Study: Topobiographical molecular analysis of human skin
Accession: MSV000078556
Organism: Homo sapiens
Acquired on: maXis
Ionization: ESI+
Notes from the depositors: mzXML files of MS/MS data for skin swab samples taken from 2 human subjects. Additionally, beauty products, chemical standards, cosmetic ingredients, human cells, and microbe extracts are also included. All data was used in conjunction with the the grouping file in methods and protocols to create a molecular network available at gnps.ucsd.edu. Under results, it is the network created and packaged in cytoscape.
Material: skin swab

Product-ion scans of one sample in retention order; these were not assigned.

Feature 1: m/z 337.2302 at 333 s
337.234 : 100
335.223 : 23
322.208 : 11
319.228 : 15
264.246 : 10
254.262 : 10
209.113 : 10
193.127 : 12
169.116 : 12
163.106 : 11
143.092 : 10
135.072 : 10
109.099 : 18
107.084 : 10

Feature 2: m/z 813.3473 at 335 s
813.349 : 100
413.276 : 8
393.212 : 9
365.130 : 9
337.138 : 9
337.100 : 9
312.209 : 8
227.159 : 12
225.111 : 8
223.156 : 12
183.112 : 9
153.068 : 11
149.100 : 8
91.055 : 8

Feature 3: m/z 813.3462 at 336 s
813.351 : 100
753.317 : 9
499.361 : 8
453.229 : 10
409.236 : 8
373.228 : 8
311.197 : 12
260.954 : 9
251.170 : 11
196.122 : 8
183.106 : 8
167.083 : 8
152.985 : 8
95.086 : 10

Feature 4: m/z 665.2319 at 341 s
663.419 : 7
662.376 : 8
552.158 : 6
533.316 : 6
365.134 : 16
352.123 : 27
351.120 : 100
351.052 : 6
338.108 : 14
337.102 : 54
335.177 : 7
321.117 : 8
249.149 : 7
219.094 : 7

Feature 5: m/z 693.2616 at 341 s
691.401 : 12
559.329 : 9
555.283 : 10
366.697 : 10
366.138 : 29
365.135 : 100
352.219 : 10
352.120 : 12
351.118 : 62
314.232 : 9
301.182 : 10
297.183 : 10
283.113 : 10
101.055 : 9

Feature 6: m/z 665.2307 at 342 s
599.353 : 6
466.231 : 5
408.220 : 5
353.123 : 11
353.074 : 6
352.125 : 19
351.118 : 100
345.187 : 5
339.113 : 5
338.107 : 18
337.103 : 96
215.183 : 5
193.129 : 6
131.086 : 5

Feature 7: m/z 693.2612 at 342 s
462.127 : 8
387.121 : 7
379.240 : 9
366.140 : 56
365.134 : 100
361.186 : 6
353.120 : 9
352.122 : 11
351.118 : 51
349.165 : 6
337.098 : 16
269.149 : 7
211.130 : 9
163.114 : 8

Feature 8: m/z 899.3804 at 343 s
899.386 : 100
897.369 : 8
818.350 : 11
623.142 : 8
539.262 : 11
481.233 : 8
479.236 : 13
449.188 : 8
402.850 : 8
277.193 : 16
213.157 : 8
145.100 : 11
131.084 : 12
119.081 : 9

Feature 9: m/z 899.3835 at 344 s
899.387 : 100
577.339 : 12
508.264 : 10
496.234 : 12
449.959 : 10
344.681 : 11
318.188 : 10
277.196 : 15
233.125 : 10
185.133 : 10
181.094 : 15
145.100 : 12
119.091 : 13
117.069 : 12

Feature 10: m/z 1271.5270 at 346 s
1271.537 : 100
1267.571 : 11
1212.509 : 12
1211.544 : 12
1152.499 : 17
1151.496 : 17
1091.624 : 10
1032.438 : 11
1031.422 : 22
971.410 : 15
901.260 : 11
487.314 : 10
409.236 : 14
365.129 : 13

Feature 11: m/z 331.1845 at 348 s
331.188 : 11
329.084 : 7
310.063 : 5
290.175 : 5
289.148 : 7
266.260 : 5
256.244 : 5
249.217 : 5
249.184 : 4
150.061 : 13
149.059 : 100
148.983 : 4
106.035 : 9
105.032 : 21

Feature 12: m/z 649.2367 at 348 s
647.354 : 6
366.137 : 11
365.133 : 38
338.105 : 14
337.103 : 100
317.224 : 4

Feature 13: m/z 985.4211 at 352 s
985.418 : 100
905.425 : 11
685.334 : 20
567.272 : 11
565.284 : 11
423.250 : 20
271.155 : 11
269.155 : 11
256.145 : 9
226.168 : 10
220.125 : 12
193.095 : 10
183.115 : 10
109.064 : 10

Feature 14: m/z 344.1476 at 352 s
313.221 : 5
267.234 : 5
213.073 : 5
209.113 : 5
204.089 : 6
166.080 : 5
164.077 : 32
163.074 : 100
144.980 : 5
140.988 : 5
137.092 : 5
107.034 : 5
106.036 : 5
105.032 : 51

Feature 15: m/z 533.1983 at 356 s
531.368 : 22
504.143 : 19
503.134 : 29
495.092 : 6
482.800 : 5
399.110 : 12
364.119 : 10
363.129 : 24
362.126 : 100
353.205 : 5
237.043 : 7
164.076 : 6
163.075 : 19
105.032 : 25

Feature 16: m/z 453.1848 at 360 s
453.185 : 100
451.293 : 8
423.708 : 5
413.194 : 5
295.071 : 7
265.159 : 6
177.108 : 12
177.088 : 7
149.058 : 5
137.099 : 5
134.089 : 5
133.083 : 6
121.063 : 6
105.030 : 7

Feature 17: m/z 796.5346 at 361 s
796.545 : 100
793.524 : 6
780.520 : 8
779.513 : 11
699.311 : 6
676.684 : 6
364.382 : 7
296.159 : 6
295.175 : 7
249.184 : 6
233.196 : 9
177.110 : 6
105.069 : 6
97.064 : 7

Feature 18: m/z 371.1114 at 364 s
371.115 : 39
369.111 : 11
368.146 : 6
359.053 : 6
317.006 : 6
310.095 : 6
309.092 : 11
253.010 : 6
205.977 : 5
181.014 : 5
164.077 : 29
163.074 : 78
106.036 : 10
105.032 : 100

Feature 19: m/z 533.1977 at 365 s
504.139 : 5
503.136 : 17
399.110 : 11
381.099 : 8
363.129 : 12
362.127 : 100
163.074 : 14
105.032 : 14

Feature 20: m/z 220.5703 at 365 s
215.024 : 30
209.064 : 69
204.064 : 10
200.052 : 16
197.009 : 42
191.008 : 8
184.103 : 8
180.004 : 11
179.001 : 32
164.083 : 10
163.075 : 33
160.990 : 9
150.987 : 9
105.032 : 100

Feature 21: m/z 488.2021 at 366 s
469.327 : 5
457.171 : 16
439.152 : 6
379.107 : 7
338.044 : 15
329.129 : 5
317.131 : 100
281.107 : 5
275.081 : 15
239.969 : 7
226.083 : 9
177.088 : 12
163.078 : 5
105.033 : 8

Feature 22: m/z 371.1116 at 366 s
369.119 : 19
365.171 : 11
353.264 : 14
335.300 : 11
310.093 : 18
253.065 : 12
253.014 : 13
241.023 : 11
164.076 : 29
163.073 : 95
150.985 : 11
109.101 : 12
106.035 : 14
105.033 : 100

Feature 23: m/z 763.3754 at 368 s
760.220 : 12
439.085 : 16
437.082 : 16
436.086 : 10
435.087 : 19
422.232 : 28
421.232 : 100
417.082 : 9
366.145 : 10
365.136 : 27
321.139 : 14
221.052 : 25
178.998 : 21
146.979 : 11

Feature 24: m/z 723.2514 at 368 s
384.112 : 5
383.108 : 11
382.113 : 21
381.109 : 100

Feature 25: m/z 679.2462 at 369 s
366.139 : 21
365.134 : 100
338.105 : 7
337.103 : 51

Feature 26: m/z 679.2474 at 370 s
366.138 : 23
365.135 : 100
338.105 : 10
337.104 : 44

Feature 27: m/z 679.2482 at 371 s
367.138 : 4
366.138 : 19
365.134 : 100
338.106 : 10
337.103 : 35

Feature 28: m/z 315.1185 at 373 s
313.161 : 14
263.234 : 5
221.232 : 4
189.045 : 5
177.092 : 11
150.063 : 22
150.025 : 4
149.058 : 100
149.021 : 5
105.033 : 28

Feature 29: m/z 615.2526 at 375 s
401.208 : 6
339.103 : 10
338.107 : 17
337.104 : 100
323.273 : 4
261.105 : 5
214.116 : 4

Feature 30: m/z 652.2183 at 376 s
650.326 : 7
637.427 : 9
629.580 : 6
619.568 : 7
478.253 : 6
462.118 : 6
454.055 : 6
339.110 : 10
338.106 : 27
337.104 : 100
294.676 : 6
273.185 : 7
247.054 : 6
185.073 : 6

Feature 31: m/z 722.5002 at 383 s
722.503 : 100
706.480 : 11
577.302 : 16
401.218 : 18
381.164 : 11
381.035 : 11
380.152 : 27
379.148 : 70
377.197 : 11
365.135 : 70
291.232 : 14
177.090 : 15
133.085 : 12
121.065 : 14

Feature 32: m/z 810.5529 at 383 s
810.556 : 100
793.530 : 15
754.491 : 8
561.606 : 8
463.246 : 8
302.097 : 9
255.001 : 8
217.153 : 8
207.120 : 9
195.140 : 9
177.108 : 10
133.086 : 8
121.062 : 8
105.065 : 9

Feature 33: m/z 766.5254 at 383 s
766.527 : 100
764.402 : 7
750.506 : 9
749.501 : 16
729.294 : 8
727.095 : 7
665.174 : 7
291.227 : 12
190.135 : 8
177.127 : 8
175.109 : 7
121.069 : 8
117.071 : 8
91.056 : 10

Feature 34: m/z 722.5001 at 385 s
722.505 : 100
706.468 : 9
705.474 : 20
557.379 : 8
380.849 : 8
380.153 : 14
379.148 : 41
365.134 : 36
345.221 : 8
337.110 : 8
247.214 : 9
212.137 : 8
147.116 : 8
119.084 : 8

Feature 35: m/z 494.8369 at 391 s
494.840 : 100
492.868 : 39
492.364 : 42
486.827 : 20
486.330 : 34
484.848 : 9
484.346 : 26
483.847 : 39
465.288 : 10
441.372 : 10
395.222 : 12
392.748 : 12
337.101 : 11
133.082 : 12

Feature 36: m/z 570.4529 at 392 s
570.455 : 100
568.435 : 27
554.428 : 22
553.430 : 48
551.414 : 22
372.238 : 10
371.219 : 12
271.259 : 8
243.163 : 7
221.135 : 10
177.110 : 16
165.088 : 8
133.084 : 23
105.069 : 8

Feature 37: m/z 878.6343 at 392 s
878.640 : 100
862.618 : 5
861.615 : 13
441.334 : 5
427.141 : 5
365.133 : 6
293.203 : 5
251.070 : 6
209.087 : 6
201.112 : 5
198.087 : 5
133.085 : 9
97.060 : 5
91.054 : 5

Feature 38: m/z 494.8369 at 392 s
494.838 : 100
492.862 : 35
492.359 : 65
486.825 : 14
486.330 : 37
484.349 : 62
483.849 : 41
393.247 : 18
392.742 : 15
265.162 : 17
233.128 : 12
141.092 : 11
133.084 : 36
89.058 : 12

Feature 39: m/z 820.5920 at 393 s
820.597 : 100
818.582 : 10
804.579 : 12
803.571 : 17
802.970 : 6
636.409 : 6
470.374 : 6
365.132 : 10
271.263 : 6
199.146 : 6
189.110 : 7
186.096 : 6
133.084 : 8
107.082 : 5

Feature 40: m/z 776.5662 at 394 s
776.573 : 100
774.564 : 10
773.560 : 16
760.540 : 10
759.528 : 8
403.050 : 8
365.130 : 7
271.263 : 7
265.165 : 7
225.016 : 7
221.138 : 8
177.114 : 7
149.098 : 7
133.082 : 10

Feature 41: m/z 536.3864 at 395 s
536.389 : 100
534.381 : 6
533.398 : 5
530.851 : 7
530.353 : 9
528.880 : 11
528.376 : 16
527.876 : 27
519.353 : 5
428.259 : 5
337.107 : 5
315.289 : 5
177.108 : 5
133.086 : 8

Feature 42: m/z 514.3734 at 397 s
514.374 : 100
512.415 : 26
508.844 : 15
508.338 : 39
507.362 : 12
506.863 : 12
506.363 : 62
505.861 : 68
417.740 : 9
414.766 : 18
323.230 : 8
289.165 : 8
265.157 : 8
133.084 : 18

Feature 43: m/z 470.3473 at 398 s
470.349 : 46
468.387 : 27
464.814 : 22
464.313 : 30
462.838 : 17
462.336 : 21
461.836 : 100
452.362 : 9
451.360 : 23
373.210 : 10
371.234 : 7
370.733 : 15
362.221 : 12
133.086 : 12

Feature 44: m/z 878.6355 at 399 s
878.640 : 100
863.624 : 3
862.610 : 5
861.623 : 5
782.533 : 3
781.539 : 3
679.404 : 3
483.530 : 3
336.853 : 2
315.290 : 3
265.168 : 2
221.138 : 3
133.084 : 5
131.075 : 3

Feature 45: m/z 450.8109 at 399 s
450.813 : 100
448.836 : 39
448.335 : 33
442.801 : 58
442.300 : 77
440.824 : 22
440.327 : 25
439.822 : 64
351.199 : 47
348.722 : 23
340.206 : 29
254.139 : 22
221.135 : 19
133.084 : 36

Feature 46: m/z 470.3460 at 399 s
470.350 : 32
468.388 : 100
464.313 : 24
462.834 : 12
462.338 : 22
461.837 : 47
452.363 : 18
451.361 : 71
373.209 : 11
371.239 : 10
370.736 : 7
362.225 : 14
177.110 : 7
133.085 : 12

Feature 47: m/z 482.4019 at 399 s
482.404 : 41
468.382 : 4
466.382 : 37
465.378 : 100
316.292 : 5
315.288 : 7
284.177 : 8
283.173 : 68
271.267 : 6
265.160 : 6
227.236 : 4
221.136 : 4
177.108 : 12
133.085 : 17

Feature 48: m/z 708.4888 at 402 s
708.494 : 100
706.967 : 4
705.547 : 4
704.539 : 9
687.513 : 2
517.657 : 2
427.108 : 2
407.236 : 2
367.137 : 6
366.140 : 20
365.135 : 53
177.098 : 2
134.094 : 2

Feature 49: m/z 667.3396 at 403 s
665.470 : 35
664.465 : 90
663.464 : 42
366.138 : 33
365.135 : 100
337.109 : 4
327.203 : 4
326.198 : 15
325.197 : 72

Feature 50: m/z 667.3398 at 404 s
665.473 : 31
664.468 : 100
663.464 : 42
643.334 : 5
366.137 : 13
365.134 : 26
325.195 : 35

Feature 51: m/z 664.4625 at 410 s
664.467 : 100
662.503 : 4
661.527 : 5
660.508 : 6
643.233 : 4
603.019 : 4
365.135 : 18
351.119 : 5
337.105 : 4
305.146 : 4
223.144 : 4
222.131 : 3
201.126 : 4
123.079 : 3

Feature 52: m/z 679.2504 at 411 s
366.138 : 26
365.135 : 100
338.108 : 10
337.103 : 50

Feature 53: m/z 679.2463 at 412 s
367.137 : 7
366.138 : 17
365.134 : 100
338.105 : 17
337.103 : 53

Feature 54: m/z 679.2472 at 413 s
367.139 : 7
366.137 : 33
365.134 : 100
338.108 : 10
337.104 : 53

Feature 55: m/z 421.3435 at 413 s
421.340 : 22
405.993 : 9
404.204 : 9
337.196 : 9
240.148 : 12
239.187 : 8
239.147 : 100
183.212 : 8
177.112 : 18
151.093 : 8
136.081 : 7
133.085 : 36
127.146 : 8
105.036 : 8

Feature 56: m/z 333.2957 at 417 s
282.260 : 5
151.096 : 17
150.062 : 15
149.058 : 100
105.031 : 28

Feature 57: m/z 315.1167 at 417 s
313.158 : 5
312.257 : 9
293.033 : 7
282.140 : 9
227.054 : 8
217.076 : 10
201.888 : 9
189.166 : 8
177.084 : 9
150.063 : 33
149.058 : 100
106.035 : 7
105.032 : 48

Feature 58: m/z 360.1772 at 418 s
164.076 : 21
163.074 : 100
106.034 : 10
105.032 : 44

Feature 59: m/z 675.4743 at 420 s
675.472 : 14
366.136 : 13
365.135 : 100
338.108 : 5
337.103 : 65
163.072 : 5

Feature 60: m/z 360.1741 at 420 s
164.077 : 11
163.074 : 100
105.031 : 27

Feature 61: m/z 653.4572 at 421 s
653.460 : 10
339.105 : 7
338.107 : 26
337.104 : 100

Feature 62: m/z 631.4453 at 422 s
631.448 : 35
629.233 : 100
623.956 : 10
622.955 : 10
508.203 : 5
507.193 : 14
410.134 : 12
409.125 : 19
385.153 : 8
338.107 : 5
337.106 : 9
287.091 : 6
262.113 : 6
261.108 : 44

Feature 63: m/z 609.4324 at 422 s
609.435 : 100
601.435 : 11
600.912 : 9
526.436 : 12
395.365 : 8
340.079 : 9
267.159 : 15
221.117 : 11
201.108 : 11
164.078 : 8
163.073 : 35
133.085 : 8
105.035 : 11
102.064 : 9

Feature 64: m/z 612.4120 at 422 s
612.412 : 100
610.434 : 34
609.934 : 99
609.436 : 67
601.920 : 16
600.913 : 23
531.383 : 20
422.343 : 16
337.100 : 64
273.171 : 19
267.155 : 19
243.155 : 16
163.072 : 16
117.088 : 16

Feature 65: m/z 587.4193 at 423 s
587.421 : 100
584.306 : 8
581.885 : 8
581.376 : 11
579.911 : 8
579.412 : 31
578.908 : 19
571.350 : 10
392.176 : 8
241.254 : 8
177.110 : 13
133.086 : 7
121.099 : 7
99.113 : 6

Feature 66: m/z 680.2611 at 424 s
367.143 : 6
366.138 : 19
365.135 : 100
338.108 : 15
337.104 : 49

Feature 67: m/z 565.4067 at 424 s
565.410 : 100
559.876 : 8
559.369 : 15
557.899 : 14
557.395 : 25
556.894 : 28
527.396 : 8
458.776 : 8
429.251 : 5
421.246 : 5
377.214 : 5
365.128 : 10
221.135 : 6
133.083 : 11

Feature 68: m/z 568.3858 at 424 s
568.388 : 100
566.740 : 10
566.407 : 32
565.910 : 60
565.409 : 76
559.875 : 14
559.382 : 25
557.896 : 24
557.397 : 15
556.902 : 34
553.449 : 10
397.239 : 12
197.223 : 9
133.085 : 17

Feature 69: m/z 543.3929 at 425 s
543.398 : 100
537.860 : 5
537.362 : 15
536.395 : 5
535.887 : 11
535.385 : 11
534.885 : 34
533.973 : 3
523.349 : 4
509.988 : 5
333.189 : 4
144.070 : 3
133.082 : 5
124.078 : 4

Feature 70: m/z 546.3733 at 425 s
546.374 : 100
544.398 : 59
543.898 : 97
543.397 : 71
537.859 : 14
537.358 : 19
535.890 : 17
535.386 : 32
534.883 : 35
439.251 : 11
337.101 : 27
233.077 : 8
177.109 : 16
133.087 : 8

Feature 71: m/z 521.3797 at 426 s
521.385 : 100
515.845 : 10
515.347 : 24
513.877 : 22
513.368 : 51
512.869 : 79
481.255 : 7
470.866 : 7
394.293 : 7
233.085 : 6
192.941 : 6
177.098 : 7
133.085 : 12
102.067 : 12

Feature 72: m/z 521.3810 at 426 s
521.384 : 100
515.858 : 14
515.346 : 42
514.368 : 5
513.869 : 19
513.369 : 30
512.870 : 71
417.240 : 5
414.764 : 6
337.099 : 5
265.156 : 5
221.136 : 5
133.084 : 12
102.068 : 7

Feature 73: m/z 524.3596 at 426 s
524.362 : 66
522.383 : 52
522.216 : 19
521.885 : 90
521.381 : 100
521.213 : 29
516.348 : 12
515.847 : 35
515.349 : 20
513.370 : 44
512.990 : 12
512.870 : 39
417.246 : 17
133.085 : 12

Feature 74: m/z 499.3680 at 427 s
499.371 : 94
494.332 : 8
493.835 : 24
493.332 : 58
492.357 : 11
491.859 : 25
491.357 : 80
490.857 : 100
392.749 : 8
265.164 : 8
243.152 : 12
221.134 : 7
177.089 : 14
133.085 : 24

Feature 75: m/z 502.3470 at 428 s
502.352 : 52
500.371 : 19
499.873 : 58
499.371 : 100
494.345 : 20
493.834 : 32
493.334 : 31
491.860 : 20
491.359 : 43
490.857 : 43
395.223 : 13
392.749 : 10
177.109 : 23
133.086 : 14

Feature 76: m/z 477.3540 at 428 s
477.354 : 98
471.824 : 40
471.323 : 93
470.349 : 10
469.847 : 10
469.345 : 67
468.844 : 100
460.332 : 9
362.219 : 13
343.092 : 9
285.276 : 12
177.110 : 9
133.085 : 9
102.067 : 12

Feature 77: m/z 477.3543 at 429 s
477.357 : 100
471.822 : 25
471.323 : 63
470.354 : 10
469.846 : 16
469.344 : 64
468.842 : 94
373.214 : 10
370.741 : 9
285.278 : 6
197.226 : 7
177.112 : 13
146.093 : 6
133.085 : 7

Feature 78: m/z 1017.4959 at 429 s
1017.504 : 100
895.456 : 4
799.394 : 4
745.330 : 6
695.363 : 3
642.316 : 6
641.314 : 10
599.283 : 5
441.205 : 4
273.166 : 4
201.109 : 3
177.089 : 8
129.053 : 4
111.042 : 3

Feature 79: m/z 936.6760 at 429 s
936.683 : 100
919.648 : 9
771.847 : 6
692.337 : 6
633.638 : 8
433.298 : 6
409.313 : 6
337.156 : 6
241.041 : 6
233.177 : 6
227.156 : 7
177.122 : 6
157.097 : 6
117.090 : 6

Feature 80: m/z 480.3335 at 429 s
480.336 : 98
477.861 : 57
477.356 : 45
472.822 : 13
472.321 : 34
471.825 : 33
471.320 : 100
469.850 : 19
469.343 : 60
468.843 : 82
373.212 : 17
295.685 : 15
141.115 : 13
133.084 : 28

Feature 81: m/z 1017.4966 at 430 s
1017.501 : 100
1013.553 : 3
895.457 : 3
799.391 : 3
745.335 : 3
695.359 : 3
641.313 : 5
599.277 : 4
545.235 : 4
495.250 : 4
273.168 : 3
201.110 : 3
177.090 : 5
111.043 : 4

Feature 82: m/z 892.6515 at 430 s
892.659 : 100
877.654 : 4
876.633 : 7
875.620 : 11
851.416 : 4
832.568 : 4
584.047 : 3
296.170 : 3
285.278 : 6
277.100 : 4
221.137 : 4
133.082 : 10
117.092 : 4
109.103 : 3

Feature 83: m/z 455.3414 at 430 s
455.345 : 45
449.813 : 25
449.310 : 43
448.327 : 10
447.831 : 23
447.329 : 51
446.829 : 100
438.312 : 10
351.700 : 9
351.199 : 17
348.716 : 14
340.718 : 9
285.278 : 8
133.084 : 8

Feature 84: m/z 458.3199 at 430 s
458.320 : 76
456.345 : 31
455.848 : 19
455.340 : 20
449.807 : 79
449.308 : 100
447.830 : 25
447.333 : 42
446.831 : 47
439.347 : 18
351.706 : 16
351.200 : 23
340.210 : 16
133.085 : 16

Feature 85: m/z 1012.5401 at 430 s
1012.546 : 70
801.432 : 39
745.348 : 22
696.362 : 24
695.369 : 23
641.307 : 46
599.273 : 25
337.095 : 22
274.168 : 22
273.166 : 41
255.159 : 61
201.111 : 50
178.093 : 22
177.091 : 100

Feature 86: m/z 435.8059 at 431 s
435.804 : 44
433.833 : 15
429.812 : 11
428.296 : 30
427.797 : 57
427.294 : 100
426.310 : 15
425.820 : 26
425.321 : 39
424.818 : 71
329.685 : 17
329.185 : 36
318.692 : 18
207.048 : 14

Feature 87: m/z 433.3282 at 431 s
433.331 : 47
427.794 : 45
427.295 : 100
426.348 : 15
425.318 : 35
424.818 : 99
416.305 : 22
377.213 : 12
368.900 : 12
349.776 : 11
330.245 : 20
329.187 : 17
233.058 : 11
133.087 : 17

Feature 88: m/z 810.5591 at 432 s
810.561 : 100
807.602 : 16
806.612 : 14
752.510 : 4
571.438 : 5
535.366 : 4
377.193 : 4
349.177 : 4
342.169 : 4
233.180 : 5
215.019 : 4
202.112 : 4
177.114 : 7
135.116 : 4

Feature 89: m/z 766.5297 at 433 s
766.536 : 100
763.585 : 7
762.587 : 12
746.554 : 4
649.399 : 3
593.439 : 4
399.251 : 3
381.194 : 3
365.136 : 5
284.285 : 3
281.133 : 3
262.259 : 3
161.109 : 3
103.057 : 4

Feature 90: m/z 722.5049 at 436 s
722.509 : 100
701.543 : 9
620.777 : 8
463.256 : 8
439.215 : 13
418.722 : 8
381.110 : 12
365.133 : 13
336.222 : 8
324.156 : 8
304.924 : 8
137.094 : 7
117.088 : 7
109.062 : 8

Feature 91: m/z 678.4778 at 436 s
678.483 : 48
675.533 : 5
367.138 : 5
366.138 : 21
365.134 : 100
338.107 : 15
337.103 : 49
